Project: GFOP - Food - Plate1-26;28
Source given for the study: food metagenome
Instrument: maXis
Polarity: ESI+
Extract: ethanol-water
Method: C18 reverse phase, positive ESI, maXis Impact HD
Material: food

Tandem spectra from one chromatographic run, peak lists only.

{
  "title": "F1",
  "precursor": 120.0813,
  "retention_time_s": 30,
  "ms2": [[77.0404, 219], [78.0456, 19], [80.0510, 12], [91.0555, 435], [92.0589, 44], [93.0713, 34], [94.0675, 13], [95.0505, 276], [96.0536, 17], [102.0473, 64], [103.0552, 999], [104.0569, 95], [105.0454, 807], [106.0490, 84], [117.0590, 29], [118.0658, 132], [120.0810, 218]]
}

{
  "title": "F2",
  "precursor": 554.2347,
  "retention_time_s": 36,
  "ms2": [[120.0800, 26], [132.0805, 15], [143.0582, 11], [161.0676, 15], [166.0871, 78], [178.0861, 59], [227.1041, 12], [229.1186, 20], [244.0981, 12], [246.1108, 18], [264.1227, 121], [265.1255, 21], [282.1324, 35], [292.1177, 288], [293.1201, 51], [310.1283, 999], [311.1312, 184], [312.1335, 22], [328.1390, 212], [329.1408, 42], [355.1848, 10]]
}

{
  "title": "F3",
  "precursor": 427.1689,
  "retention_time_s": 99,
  "ms2": [[120.0804, 216], [130.0658, 107], [159.0943, 97], [182.0660, 100], [188.0697, 179], [198.0918, 138], [200.0931, 120], [205.0947, 99], [230.1150, 99], [246.1118, 148], [264.1245, 232], [294.1257, 124], [296.0727, 121], [314.0840, 396], [337.1403, 120], [340.1282, 371], [341.1425, 174], [343.1656, 362], [389.1699, 129], [391.1874, 165], [409.1609, 120], [427.1669, 999]]
}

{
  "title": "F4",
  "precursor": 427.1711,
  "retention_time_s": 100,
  "ms2": [[120.0810, 278], [144.0832, 87], [188.0694, 171], [189.0750, 130], [198.0923, 121], [210.0907, 144], [212.1253, 89], [230.1412, 150], [244.1155, 87], [246.1124, 107], [264.1234, 337], [265.1290, 103], [296.0744, 135], [314.0839, 300], [337.1349, 138], [340.1279, 311], [341.1503, 175], [343.1634, 406], [371.1643, 84], [389.1665, 134], [391.1863, 227], [427.1686, 999]]
}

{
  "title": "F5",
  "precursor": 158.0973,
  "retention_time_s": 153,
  "ms2": [[90.0470, 40], [91.0563, 48], [115.0540, 122], [116.0628, 56], [117.0589, 101], [128.0516, 39], [130.0647, 66], [131.0649, 41], [142.0644, 165], [143.0720, 999], [144.0802, 81], [158.0956, 156]]
}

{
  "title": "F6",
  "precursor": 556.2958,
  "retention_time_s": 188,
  "ms2": [[120.0821, 159], [198.0920, 99], [209.0940, 185], [213.1238, 999], [214.1271, 104], [227.1018, 331], [228.1049, 105], [245.1121, 93], [246.1133, 65], [255.1136, 77], [264.1230, 233], [312.1322, 102], [319.0983, 61], [324.1522, 63], [340.1298, 126], [342.1463, 65], [454.1978, 63], [466.1953, 72], [471.2252, 300], [472.2237, 85], [483.2238, 92], [501.2306, 107]]
}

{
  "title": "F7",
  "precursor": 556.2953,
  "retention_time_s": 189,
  "ms2": [[116.0722, 76], [126.0558, 61], [198.0902, 40], [209.0927, 197], [210.0944, 59], [213.1233, 999], [214.1268, 102], [227.1024, 273], [228.1018, 62], [229.1148, 44], [245.1125, 86], [246.1119, 60], [255.1142, 39], [264.1246, 71], [312.1317, 43], [326.1718, 87], [327.1743, 38], [342.1535, 46], [454.1970, 37], [471.2256, 128], [483.2215, 49], [501.2306, 50]]
}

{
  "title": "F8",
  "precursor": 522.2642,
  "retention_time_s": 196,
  "ms2": [[164.1075, 282], [194.1177, 161], [196.1356, 189], [212.1279, 205], [213.1222, 165], [221.1283, 200], [230.1385, 878], [247.1270, 227], [248.1510, 152], [264.1235, 214], [307.1292, 313], [319.1264, 222], [325.1410, 355], [343.1678, 122], [355.1501, 236], [362.2050, 207], [404.2153, 154], [438.2219, 999], [439.2265, 262], [450.2237, 145], [468.2302, 484], [486.2300, 212]]
}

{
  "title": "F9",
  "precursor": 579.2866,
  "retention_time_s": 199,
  "ms2": [[201.1251, 233], [221.1273, 443], [230.1379, 798], [233.1294, 187], [247.1262, 314], [249.1241, 380], [255.0648, 181], [261.1243, 481], [304.1509, 192], [376.1527, 368], [382.1594, 754], [383.1663, 196], [394.1652, 315], [412.1721, 335], [481.2284, 216], [495.2454, 999], [496.2495, 230], [507.2469, 769], [508.2462, 204], [525.2576, 838], [526.2555, 309], [579.2826, 564]]
}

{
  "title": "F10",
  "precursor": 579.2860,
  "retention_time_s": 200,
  "ms2": [[221.1282, 278], [230.1376, 910], [247.1288, 550], [249.1262, 325], [251.1377, 222], [261.1219, 503], [279.1351, 367], [297.1444, 233], [338.1700, 225], [364.1498, 232], [382.1591, 978], [394.1509, 263], [412.1719, 398], [481.2246, 336], [495.2457, 892], [496.2468, 350], [507.2479, 733], [508.2408, 283], [525.2557, 999], [526.2557, 222], [534.2614, 276], [579.2840, 702]]
}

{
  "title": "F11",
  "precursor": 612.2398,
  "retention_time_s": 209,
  "ms2": [[130.0647, 147], [184.0948, 105], [188.0711, 154], [205.0994, 109], [344.1343, 119], [366.1455, 160], [371.1500, 114], [384.1563, 272], [414.1657, 183], [432.1781, 458], [433.1810, 123], [450.1826, 85], [510.1884, 129], [528.1989, 316], [529.2042, 91], [540.1972, 108], [558.2119, 240], [559.2236, 93], [576.2181, 735], [577.2206, 199], [594.2269, 999], [595.2321, 221]]
}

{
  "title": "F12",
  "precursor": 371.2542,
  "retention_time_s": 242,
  "ms2": [[133.0328, 46], [137.1027, 53], [140.0690, 30], [151.1248, 84], [152.1222, 29], [170.0596, 140], [181.1313, 29], [193.1334, 68], [211.1398, 62], [212.1431, 28], [221.1265, 35], [223.1066, 39], [251.1734, 30], [257.1262, 27], [257.1893, 90], [265.1894, 91], [307.2097, 28], [325.2090, 98], [326.2086, 30], [371.2549, 999]]
}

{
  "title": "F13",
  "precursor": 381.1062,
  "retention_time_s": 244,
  "ms2": [[257.0729, 65], [261.0669, 48], [301.0591, 165], [305.0531, 276], [305.0885, 174], [306.0592, 87], [337.1146, 73], [349.0143, 57], [349.0798, 980], [350.0821, 252], [381.1061, 999]]
}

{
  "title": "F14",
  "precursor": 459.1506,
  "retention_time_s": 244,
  "ms2": [[227.0840, 104], [237.0692, 63], [251.0801, 169], [255.0797, 175], [261.0633, 67], [263.0811, 112], [279.0769, 198], [281.0908, 136], [282.0933, 85], [283.1068, 71], [291.0754, 196], [292.0742, 58], [299.1048, 171], [300.1078, 73], [309.0872, 999], [310.0912, 231], [327.0988, 489], [328.1010, 67], [393.1230, 85], [396.1138, 64], [424.1154, 114], [441.1416, 169]]
}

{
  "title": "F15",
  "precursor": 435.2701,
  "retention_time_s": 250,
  "ms2": [[86.0977, 121], [160.1359, 104], [164.1050, 208], [182.0966, 223], [194.1175, 73], [196.1348, 150], [210.0923, 89], [212.1292, 302], [228.1014, 259], [230.1387, 999], [231.1411, 125], [238.1440, 75], [245.0908, 117], [277.1887, 80], [286.1664, 204], [309.0860, 86], [351.2289, 518], [352.2302, 86], [381.2361, 170], [399.2483, 257], [417.2592, 85], [432.2457, 92]]
}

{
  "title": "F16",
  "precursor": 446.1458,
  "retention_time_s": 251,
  "ms2": [[110.0720, 47], [206.0836, 65], [222.0756, 42], [251.0828, 58], [255.0777, 122], [263.0817, 999], [264.0847, 184], [281.0927, 346], [282.0928, 48], [290.0948, 64], [291.0789, 116], [299.1056, 89], [309.0878, 347], [310.0877, 68], [311.0866, 53], [382.1288, 181], [400.1428, 106], [444.2036, 53], [446.1443, 67]]
}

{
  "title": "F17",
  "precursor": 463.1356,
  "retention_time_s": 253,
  "ms2": [[137.0473, 64], [211.0499, 45], [221.0713, 35], [235.0850, 45], [238.0725, 38], [251.0826, 65], [255.0756, 51], [263.0809, 86], [264.0831, 31], [279.0756, 95], [281.0917, 285], [282.0947, 44], [291.0762, 172], [292.0833, 57], [299.1021, 117], [300.1086, 44], [309.0867, 999], [310.0897, 207], [327.0973, 408], [328.1002, 105], [442.1246, 124], [443.1282, 42]]
}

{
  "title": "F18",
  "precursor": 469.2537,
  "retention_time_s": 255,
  "ms2": [[164.1081, 190], [194.1169, 305], [196.1319, 156], [212.1290, 170], [230.1394, 999], [231.1412, 150], [262.0972, 182], [263.0823, 83], [272.0802, 122], [272.1273, 153], [281.0918, 119], [290.0914, 472], [291.0794, 249], [299.1017, 178], [309.0859, 534], [320.1503, 241], [327.0984, 162], [338.1612, 92], [385.2126, 467], [386.2150, 108], [415.2253, 90], [433.2354, 330]]
}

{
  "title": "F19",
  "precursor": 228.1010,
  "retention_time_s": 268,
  "ms2": [[115.0556, 77], [116.0586, 34], [141.0669, 30], [155.0834, 52], [156.0841, 29], [165.0707, 322], [166.0728, 43], [167.0737, 191], [168.0770, 67], [169.0802, 30], [180.0798, 235], [181.0891, 72], [182.0590, 38], [182.0961, 999], [183.0987, 116], [228.1032, 217]]
}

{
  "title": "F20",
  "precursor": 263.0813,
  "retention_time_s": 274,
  "ms2": [[166.0645, 40], [167.0709, 76], [180.0812, 247], [181.0877, 51], [185.0728, 41], [190.0641, 74], [191.0757, 73], [192.0641, 91], [204.0685, 146], [205.0749, 438], [206.0833, 999], [207.0898, 190], [216.0670, 81], [217.0747, 129], [232.0606, 39], [233.0690, 50], [234.0772, 84], [235.0860, 63], [263.0812, 383]]
}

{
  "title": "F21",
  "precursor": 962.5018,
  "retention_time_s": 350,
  "ms2": [[423.3701, 427], [507.1309, 999], [508.1292, 402]]
}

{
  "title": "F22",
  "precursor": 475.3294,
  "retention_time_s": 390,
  "ms2": [[110.0711, 114], [306.2307, 48], [306.2782, 999], [307.2765, 102]]
}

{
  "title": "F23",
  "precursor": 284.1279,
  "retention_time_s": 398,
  "ms2": [[115.0533, 152], [141.0716, 25], [155.0869, 48], [165.0690, 264], [166.0729, 37], [167.0734, 129], [168.0789, 51], [180.0814, 156], [181.0882, 78], [182.0957, 999], [183.1004, 117], [192.0840, 29], [201.0536, 44], [210.0917, 552], [210.1291, 35], [211.0932, 63], [228.1023, 30], [256.1341, 139]]
}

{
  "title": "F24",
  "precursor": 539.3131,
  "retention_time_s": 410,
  "ms2": [[104.1069, 151], [146.9821, 244], [226.1109, 75], [483.1976, 66], [483.2486, 999], [484.2560, 188], [522.3312, 50]]
}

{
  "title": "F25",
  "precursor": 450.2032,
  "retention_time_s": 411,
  "ms2": [[175.1235, 249], [257.2476, 37], [263.0817, 999], [264.0824, 160], [281.0922, 402], [282.0952, 107], [282.2775, 100], [291.0756, 110], [309.0845, 311], [310.0924, 48], [313.2739, 399], [376.1663, 90], [377.1674, 64], [450.2006, 100]]
}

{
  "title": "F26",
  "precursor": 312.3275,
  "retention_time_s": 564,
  "ms2": [[88.0773, 124], [242.2856, 19], [312.3266, 999]]
}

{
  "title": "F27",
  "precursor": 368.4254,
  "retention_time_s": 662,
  "ms2": [[203.0528, 44], [324.3243, 113], [368.4245, 999]]
}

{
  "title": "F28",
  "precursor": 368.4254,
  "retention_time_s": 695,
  "ms2": [[324.3242, 141], [325.3251, 29], [368.4260, 999]]
}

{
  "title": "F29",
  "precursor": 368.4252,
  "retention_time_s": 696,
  "ms2": [[184.8866, 21], [324.3248, 147], [368.4256, 999]]
}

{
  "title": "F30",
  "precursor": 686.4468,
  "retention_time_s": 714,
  "ms2": [[475.2861, 38], [670.7919, 92], [671.4452, 68], [686.4484, 999]]
}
